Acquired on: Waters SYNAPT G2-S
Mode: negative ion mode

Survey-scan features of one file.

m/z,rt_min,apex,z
316.0284,1.55,1.2e5,-
464.0485,1.55,1.1e5,-
252.0156,1.55,1.1e5,-
238.0226,1.55,1.1e5,-
233.0106,1.55,1.1e5,-
293.0853,1.55,7.4e4,-
556.0975,1.55,7.0e4,-
418.0577,1.55,6.9e4,-
273.9481,1.55,6.8e4,-
180.9808,1.55,6.5e4,-
189.0406,1.55,6.1e4,-
237.0077,1.55,5.4e4,-
458.8004,1.55,4.2e4,-
182.0107,1.55,3.6e4,-
275.0247,1.58,2.0e5,-
266.0303,1.58,1.1e5,-
380.9219,1.58,1.0e5,-
232.0808,1.58,9.4e4,-
364.9512,1.58,8.2e4,-
482.0586,1.58,6.0e4,-
483.0301,1.58,4.7e4,-
217.9058,1.58,4.0e4,-
746.1559,1.58,3.3e4,-
314.8698,1.61,4.9e5,1
515.0793,1.61,4.3e5,1
387.1018,1.61,2.9e5,-
289.1371,1.61,2.6e5,-
338.0884,1.61,2.5e5,-
445.0645,1.61,2.4e5,-
347.0990,1.61,1.8e5,-
339.0717,1.61,1.5e5,-
417.1113,1.61,1.4e5,-
490.0813,1.61,9.2e4,-
303.1154,1.61,7.8e4,-
250.0722,1.61,7.1e4,-
572.7407,1.61,7.0e4,-
244.0809,1.61,6.0e4,-
149.0239,1.61,5.8e4,-
427.0194,1.61,5.8e4,-
482.7474,1.61,5.7e4,-
402.9036,1.61,5.4e4,-
712.6699,1.61,5.2e4,-
652.7497,1.61,4.1e4,-
137.0257,1.61,3.8e4,-
248.9633,1.61,3.7e4,-
203.9958,1.65,2.4e5,-
273.0588,1.65,1.7e5,-
218.9028,1.65,1.6e5,-
401.0831,1.65,1.4e5,-
178.0532,1.65,1.3e5,-
466.7741,1.65,1.2e5,-
291.0168,1.65,1.1e5,-
642.1234,1.65,1.1e5,1
282.9531,1.65,8.2e4,-
276.0186,1.65,7.3e4,-
500.8626,1.65,5.8e4,-
348.9373,1.65,5.6e4,-
402.8995,1.65,5.3e4,-
602.6910,1.65,5.2e4,-
722.6388,1.65,4.5e4,-
338.9883,1.65,3.4e4,-
348.0852,1.68,4.5e5,1
197.0111,1.68,3.1e5,-
196.0286,1.68,2.3e5,-
346.8203,1.68,2.1e5,-
265.0204,1.68,1.8e5,-
173.0918,1.68,1.5e5,-
394.9140,1.68,1.3e5,-
139.0392,1.68,1.2e5,-
617.0639,1.68,1.0e5,-
423.0257,1.68,9.5e4,-
757.2423,1.68,9.4e4,-
135.0429,1.68,8.7e4,-
240.0185,1.68,8.6e4,-
230.9966,1.68,8.2e4,-
396.8973,1.68,6.7e4,-
373.8615,1.68,3.6e4,-
188.0911,1.71,5.1e5,-
369.0624,1.71,4.9e5,-
357.0889,1.71,3.3e5,-
215.0005,1.71,3.2e5,-
187.0074,1.71,3.0e5,-
296.0949,1.71,1.6e5,-
158.9245,1.71,1.4e5,-
252.0555,1.71,1.4e5,-
224.0563,1.75,4.6e5,-
295.0496,1.75,2.6e5,-
177.0236,1.75,1.5e5,-
247.0304,1.75,3.5e4,-
760.1506,1.79,5.0e5,-
437.0360,1.79,3.9e5,-
235.0336,1.83,1.9e5,-
309.1112,1.83,1.4e5,-
142.0503,1.83,1.2e5,-
183.0275,1.83,6.8e4,-
350.0809,1.83,5.3e4,-
421.0534,1.83,3.8e4,-
340.0993,1.86,5.3e5,-
323.0881,1.86,4.1e5,-
341.0971,1.86,1.9e5,-
